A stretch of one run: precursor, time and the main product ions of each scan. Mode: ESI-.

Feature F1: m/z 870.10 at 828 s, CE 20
strong (>30%): 360.96 429.93 456.00 501.99 564.05 574.90 605.92 613.91 619.89 703.94 725.90 789.96 829.89 849.84 869.92
medium (5-30%): 344.00 402.01 539.93 597.10 612.00 749.95 769.85

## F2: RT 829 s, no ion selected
strong (>30%): 746.38 806.00 833.62
medium (5-30%): 406.20 551.00 728.64 790.80

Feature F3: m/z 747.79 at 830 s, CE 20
strong (>30%): 687.44 747.91
medium (5-30%): 255.27 284.20 301.14 310.96 360.97 389.92 454.89 463.95 476.04 480.15 488.00 537.93 543.89 563.90 627.90 667.86 687.95 707.96 727.90 747.54

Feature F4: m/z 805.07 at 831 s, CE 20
strong (>30%): 255.24 256.24 281.26 282.21 506.29 744.38 745.42
medium (5-30%): 255.46 400.90 420.97 466.94 480.18 481.23 488.32 507.20 586.05 634.00 765.05
weak (<5%): 281.68 384.97 704.87 745.65

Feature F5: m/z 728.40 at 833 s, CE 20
strong (>30%): 464.17
medium (5-30%): 281.19 309.23 314.90 403.23 463.28 524.98 559.83 688.00 728.62
weak (<5%): 283.24 375.20 446.29 480.86

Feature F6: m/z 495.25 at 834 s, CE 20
strong (>30%): 330.99 350.99 394.96 414.95 434.95 454.92 474.93 494.94 495.40
medium (5-30%): 305.01 309.09 311.04 318.96 323.06 327.01 343.05 355.01 366.99 368.96 370.98 374.95 390.96

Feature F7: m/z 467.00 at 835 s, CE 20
strong (>30%): 322.98 363.00 386.98 406.92 426.92 446.98 466.92
medium (5-30%): 283.01 302.97 317.05 318.96 320.96 325.12 326.99 340.95 343.01 346.98 359.02 366.96 376.95 380.99 467.29

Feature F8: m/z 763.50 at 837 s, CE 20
strong (>30%): 464.22 465.22 703.42 717.47 763.43
medium (5-30%): 227.17 255.20 256.30 351.19 406.25 446.20 447.26 466.24 467.39 472.89 492.30 493.34 524.92 535.91 579.97 595.94 743.91

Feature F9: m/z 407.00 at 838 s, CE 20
strong (>30%): 327.02 346.96 366.97 386.93 406.97 407.21
medium (5-30%): 187.12 195.00 199.02 261.02 282.99 299.40 301.06 303.02 306.95 319.01 321.04 323.00 342.99 358.97 361.04 387.28

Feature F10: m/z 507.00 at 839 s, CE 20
strong (>30%): 426.94 446.95 466.93 486.97 506.93
medium (5-30%): 302.99 314.94 317.01 323.00 335.03 340.99 343.00 359.01 363.05 366.96 381.02 382.95 386.93 401.00 402.96 406.96 422.92

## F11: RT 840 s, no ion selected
strong (>30%): 412.00 806.92 833.20
medium (5-30%): 421.00 445.57 747.18 766.91 773.50 880.57
weak (<5%): 402.50

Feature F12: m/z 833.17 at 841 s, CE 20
strong (>30%): 309.28 310.26 773.44
medium (5-30%): 281.23 282.23 283.31 284.24 310.55 388.99 410.95 466.87 508.26 509.24 566.97 832.94
weak (<5%): 255.17 309.89 414.92 420.93 509.72 652.95 772.56

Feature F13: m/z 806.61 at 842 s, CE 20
strong (>30%): 255.23 746.41
medium (5-30%): 255.56 282.23 283.21 508.25
weak (<5%): 256.16 281.22 462.25 480.24 490.18 502.92 507.23 745.38

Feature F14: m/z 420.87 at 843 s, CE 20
strong (>30%): 340.94 400.97 420.94
medium (5-30%): 257.05 300.97 312.97 317.06 320.96 361.03
weak (<5%): 217.09 231.92 275.18 310.99 315.01 332.99 342.98 356.87 381.03

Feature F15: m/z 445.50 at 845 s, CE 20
strong (>30%): 301.96 341.01 345.95 364.97 366.00 384.96 385.94 405.95 424.93 425.92
medium (5-30%): 137.05 240.95 257.98 299.01 317.02 322.06 336.91 339.96 341.97 342.97 361.98 404.94

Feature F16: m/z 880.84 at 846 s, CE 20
strong (>30%): 319.01 337.05 344.95 375.10 377.85 386.94 402.90 434.96 460.92 488.91 508.28 544.84 616.87 658.92 660.90 716.82 729.05 774.46 820.39 832.85 860.83 880.91

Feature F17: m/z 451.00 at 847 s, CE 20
strong (>30%): 306.97 390.90 405.24 410.95 430.92 450.96
medium (5-30%): 298.99 303.02 305.01 315.09 323.01 326.95 327.16 330.98 341.00 345.01 346.92 350.94 365.01 367.01 370.95 451.29

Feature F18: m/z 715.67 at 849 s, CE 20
strong (>30%): 715.45 715.95
medium (5-30%): 298.95 305.07 333.99 355.96 401.94 447.89 452.00 465.89 471.93 505.88 523.95 531.86 555.98 571.91 575.88 581.82 655.88 656.09 695.87 715.68

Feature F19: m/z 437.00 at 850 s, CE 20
strong (>30%): 316.91 357.02 376.93 416.93 436.96
medium (5-30%): 142.95 257.08 272.98 293.07 303.00 305.05 313.05 328.96 330.95 332.97 336.99 349.03 358.94 368.95 396.91
weak (<5%): 353.08 374.08

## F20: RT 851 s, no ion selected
strong (>30%): 807.09 833.21
medium (5-30%): 403.31 446.57 475.00 492.00 701.00 747.00 773.00

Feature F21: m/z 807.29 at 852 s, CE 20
strong (>30%): 255.23 508.27 509.27 747.43
medium (5-30%): 256.22 283.25 284.27 307.04 360.23 463.02 481.27 491.21 523.18 540.95 746.41
weak (<5%): 282.15 320.92 439.00 472.87 606.88 623.03 806.92

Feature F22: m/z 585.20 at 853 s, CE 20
strong (>30%): 524.94 544.91 564.95 584.93
medium (5-30%): 320.96 341.06 351.01 352.99 360.98 381.01 392.97 395.02 400.92 420.97 440.96 444.95 456.96 458.96 465.00 484.92 504.89 511.18

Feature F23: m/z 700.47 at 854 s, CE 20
strong (>30%): 281.24 436.19 700.40
medium (5-30%): 255.30 281.77 369.02 375.12 388.91 406.99 418.24 428.90 462.28 492.88 496.86 536.87 540.93 580.89 600.96 640.98
weak (<5%): 255.58 357.04 512.91

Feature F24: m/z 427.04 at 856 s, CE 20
strong (>30%): 366.96 406.94 426.91
medium (5-30%): 245.00 283.04 301.04 302.99 307.00 311.04 318.96 323.00 327.07 339.05 340.93 342.99 346.97 386.94 408.95
weak (<5%): 207.10 243.01 321.00 361.00

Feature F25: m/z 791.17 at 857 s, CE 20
strong (>30%): 255.28 492.27 493.28 731.43
medium (5-30%): 256.27 281.28 351.03 364.99 403.19 404.22 467.42 474.21 475.31 475.88 476.90 494.06 506.88 516.98 546.94 566.96 690.89 790.88

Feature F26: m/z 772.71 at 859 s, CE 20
strong (>30%): 281.24 309.26 772.48
medium (5-30%): 283.34 303.06 310.37 328.93 362.93 434.88 457.00 457.70 496.92 504.89 506.92 508.21 508.94 522.89 528.85 612.94 694.81 733.06 752.95

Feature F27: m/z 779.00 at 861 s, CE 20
strong (>30%): 255.24 480.23 718.39 719.43
medium (5-30%): 256.30 331.21 346.98 367.19 376.93 424.85 448.92 467.08 481.25 555.08 574.92 634.95 659.03 674.82 678.83 718.81 738.87 778.89

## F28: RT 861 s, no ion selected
strong (>30%): 534.50 746.50 773.48 806.90 832.96
medium (5-30%): 447.25 474.43 559.60 626.50 729.45

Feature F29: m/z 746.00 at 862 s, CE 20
strong (>30%): 255.22 283.22 311.30 508.28 581.93 585.91 625.85 645.97 665.90 745.88
medium (5-30%): 282.32 350.00 378.01 422.05 476.00 501.91 530.04 561.87 577.84 685.91 705.87 725.93

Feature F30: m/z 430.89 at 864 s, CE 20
strong (>30%): 307.04 330.99 351.00 370.95 390.97 410.95 430.92
medium (5-30%): 265.01 284.95 302.98 304.96 311.06 315.05 323.03 324.97 326.97 341.02 342.97 346.96 363.04 366.96
weak (<5%): 250.97

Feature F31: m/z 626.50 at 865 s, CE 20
strong (>30%): 442.94 462.90 540.90 606.91 626.90
medium (5-30%): 310.97 328.92 345.15 374.91 378.98 392.96 398.94 436.92 439.05 479.07 481.30 482.92 486.89 506.91 526.94 546.92 586.95

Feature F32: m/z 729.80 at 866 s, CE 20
strong (>30%): 729.98
medium (5-30%): 282.22 323.85 341.95 403.01 406.10 426.99 439.90 485.89 505.94 523.95 525.93 564.00 585.88 589.96 649.94 669.94 670.11 689.89 709.92 711.85 729.42

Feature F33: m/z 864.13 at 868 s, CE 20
strong (>30%): 327.00 363.16 410.90 459.83 494.25 588.15 619.85 639.94 743.85 783.80 864.38
medium (5-30%): 392.15 408.96 419.25 429.95 483.99 618.77 683.89 699.82 803.88 843.83 864.11

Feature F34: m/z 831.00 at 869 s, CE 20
strong (>30%): 770.47 771.49
medium (5-30%): 281.26 282.29 482.85 506.21 565.03 630.86 667.11 830.90
weak (<5%): 307.18 382.93 470.90 472.85 492.92 507.22 510.98 546.89 562.95 599.00 730.90 751.01

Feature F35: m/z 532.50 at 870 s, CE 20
strong (>30%): 302.96 309.03 329.01 341.00 345.03 348.97 365.03 368.95 376.96 388.96 392.93 395.06 406.96 408.93 412.94 426.94 432.90 449.00 452.95 472.91 492.95 512.92

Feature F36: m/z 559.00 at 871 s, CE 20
strong (>30%): 354.95 374.97 438.94 478.93 498.93 518.94 538.94 558.92
medium (5-30%): 311.06 315.00 327.15 335.00 362.96 390.93 394.93 412.99 414.97 418.93 434.92 452.93 458.94 474.95

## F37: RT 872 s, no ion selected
strong (>30%): 746.00 807.12 833.43
medium (5-30%): 406.50 433.29 561.75 718.33 769.31 773.00
weak (<5%): 421.29 439.50 728.20

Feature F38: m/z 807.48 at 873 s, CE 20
strong (>30%): 255.20 747.45
medium (5-30%): 256.19 256.38 283.23 284.23 480.22 508.24 509.26 746.48 748.03
weak (<5%): 490.30 495.00

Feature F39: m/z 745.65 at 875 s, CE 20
strong (>30%): 281.22 282.24 745.43
medium (5-30%): 255.21 256.20 282.52 354.00 435.86 442.00 463.24 480.22 481.28 507.20 513.83 598.03 601.91 621.96 645.93 665.93 705.81 745.83 746.00

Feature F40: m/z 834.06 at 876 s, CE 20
strong (>30%): 282.25 309.28 310.29 509.28 773.46 774.45
medium (5-30%): 255.42 281.27 283.24 309.76 311.28 419.27 437.33 482.89 508.35 549.89 574.11 589.93 753.84 787.74 813.98 833.84

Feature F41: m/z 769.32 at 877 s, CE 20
strong (>30%): 479.07 608.91 728.79 748.92 768.95 769.45
medium (5-30%): 386.89 402.94 405.06 416.05 450.85 495.87 505.04 521.04 524.89 540.92 586.90 596.84 625.03 629.02 649.85 750.84

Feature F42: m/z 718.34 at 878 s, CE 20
strong (>30%): 255.25 480.21
medium (5-30%): 281.27 346.05 415.90 418.05 453.94 469.97 494.98 508.00 515.00 518.00 617.96 657.88 677.94 698.01 718.37
weak (<5%): 302.06 333.11 356.94 441.07 574.90

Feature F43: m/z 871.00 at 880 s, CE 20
strong (>30%): 305.03 357.05 475.02 478.95 486.92 526.99 537.94 546.90 548.91 562.85 626.94 634.94 640.96 646.90 667.03 682.91 708.88 730.83 810.89 830.85 870.95
medium (5-30%): 336.96

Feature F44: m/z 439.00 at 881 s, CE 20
strong (>30%): 378.96 398.95 418.94 438.94
medium (5-30%): 302.98 311.02 315.03 319.03 331.09 332.99 334.96 336.98 338.99 341.15 351.04 352.92 358.96 359.21 370.93 371.15 372.98 374.97

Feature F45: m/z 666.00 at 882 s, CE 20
strong (>30%): 497.89 605.81 645.94 665.93
medium (5-30%): 389.02 415.87 420.07 437.90 441.94 453.98 461.98 480.10 481.94 485.95 525.90 545.89 561.85 562.05 581.95 585.93 597.99 625.91

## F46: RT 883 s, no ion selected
strong (>30%): 472.50 772.94 807.00 833.15
medium (5-30%): 401.29 407.71 427.60 490.00 524.17 562.71 655.33 682.40 746.00 766.50

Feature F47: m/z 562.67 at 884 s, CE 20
strong (>30%): 482.96 502.97 522.91 542.91 562.92
medium (5-30%): 319.03 339.00 342.98 350.99 352.95 354.97 358.91 378.96 391.08 396.94 398.95 415.02 418.90 436.89 438.91 442.93 462.91

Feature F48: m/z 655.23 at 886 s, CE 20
strong (>30%): 450.95 464.93 514.98 534.90 574.96 594.88 614.96 634.95 654.90
medium (5-30%): 326.95 348.94 363.03 396.96 429.01 440.90 466.91 468.96 470.91 475.00 486.89 488.94 490.92

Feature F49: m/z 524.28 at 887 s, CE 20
strong (>30%): 360.08 403.99 463.96 483.97 503.94 523.93 524.44
medium (5-30%): 300.06 319.98 375.90 379.96 396.08 399.92 417.91 418.97 420.93 423.99 424.96 443.96 460.00 462.06 505.90

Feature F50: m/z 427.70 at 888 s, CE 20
strong (>30%): 347.98 367.99 387.98 407.92 427.94
medium (5-30%): 225.07 238.05 300.00 303.97 305.95 307.98 316.04 321.98 322.99 324.01 325.05 327.94 328.13 340.00 344.05 364.10 368.65

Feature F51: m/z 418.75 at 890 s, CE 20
strong (>30%): 339.01 358.95 378.93 398.96 418.92
medium (5-30%): 229.00 235.19 267.01 270.97 274.99 290.94 294.98 298.98 311.04 314.99 316.95 318.97 331.01 332.95 334.97 350.95 399.43

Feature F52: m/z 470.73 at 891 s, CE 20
strong (>30%): 390.93 410.90 450.92 470.92
medium (5-30%): 267.00 305.04 307.04 311.00 317.03 326.96 335.00 345.03 346.97 350.99 353.00 365.01 366.92 370.97 383.04 386.98 430.90 431.07

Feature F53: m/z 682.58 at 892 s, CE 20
strong (>30%): 498.91 562.92 582.92 602.93 622.90 642.91 662.87 682.90
medium (5-30%): 329.02 335.00 406.96 428.95 437.02 438.93 458.94 474.95 476.95 478.94 503.00 518.91 536.90 542.96

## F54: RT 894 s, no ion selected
strong (>30%): 746.42 772.20 794.50 833.80

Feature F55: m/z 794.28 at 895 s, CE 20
strong (>30%): 340.98 381.96 465.20 529.95 550.02 753.94 756.97
medium (5-30%): 515.86 543.86

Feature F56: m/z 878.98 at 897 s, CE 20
strong (>30%): 281.20 319.05 335.02 390.05 409.05 451.01 456.93 548.90 558.96 560.89 614.88 626.90 635.01 654.91 684.88 771.00 772.41 773.44 778.92 838.95 858.87 878.85

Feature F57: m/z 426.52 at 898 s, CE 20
strong (>30%): 303.00 322.99 326.99 338.98 342.95 346.95 366.95 386.98 406.94
medium (5-30%): 244.98 263.01 283.00 299.00 299.95 301.01 306.99 314.99 319.06 321.07 325.02 340.99 378.96

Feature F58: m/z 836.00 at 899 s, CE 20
strong (>30%): 255.21 309.33 310.20 311.34 312.35 417.15 420.17 447.87 486.92 492.40 507.20 587.88 607.95 612.03 615.94 730.40 755.97 775.45 775.84 776.46 815.91 835.91

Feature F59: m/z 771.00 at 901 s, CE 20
strong (>30%): 526.91 566.90 650.87 670.87 710.88 730.89 750.90 770.92
medium (5-30%): 281.21 315.02 356.93 410.93 426.99 466.92 486.97 506.97 524.89 546.94 583.00 586.88 606.95 624.91

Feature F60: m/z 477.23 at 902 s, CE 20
strong (>30%): 333.09 396.93 416.94 436.99 456.92 476.96
medium (5-30%): 163.06 268.99 300.98 308.97 313.04 321.05 329.04 331.00 337.05 348.96 349.11 352.97 356.96 368.94 372.99 376.95

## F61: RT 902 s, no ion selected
strong (>30%): 833.50
medium (5-30%): 745.75 807.00 850.88

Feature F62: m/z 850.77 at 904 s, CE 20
strong (>30%): 480.24 744.49
medium (5-30%): 337.27 351.02 352.95 378.93 486.96 492.96 504.87 506.27 566.83 575.00 576.96 610.83 618.95 690.88 750.84 770.88 790.90 798.49 830.88 850.83

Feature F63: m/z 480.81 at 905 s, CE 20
strong (>30%): 317.01 336.98 420.93 460.93 480.92
medium (5-30%): 311.11 315.00 329.00 332.99 334.96 341.00 352.95 354.98 356.96 360.96 372.97 376.94 380.99 392.95 395.01 400.99 440.90

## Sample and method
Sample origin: Mus musculus
Mass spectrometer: ABI Sciex 5500 QTrap
Material: embryonic eye lens
Time: embryonic day 18.5
Method: precursor scan 283, negative mode, C18
Genotype: Gpx4 knockout
Run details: sample source: Eye lens tissue
Project: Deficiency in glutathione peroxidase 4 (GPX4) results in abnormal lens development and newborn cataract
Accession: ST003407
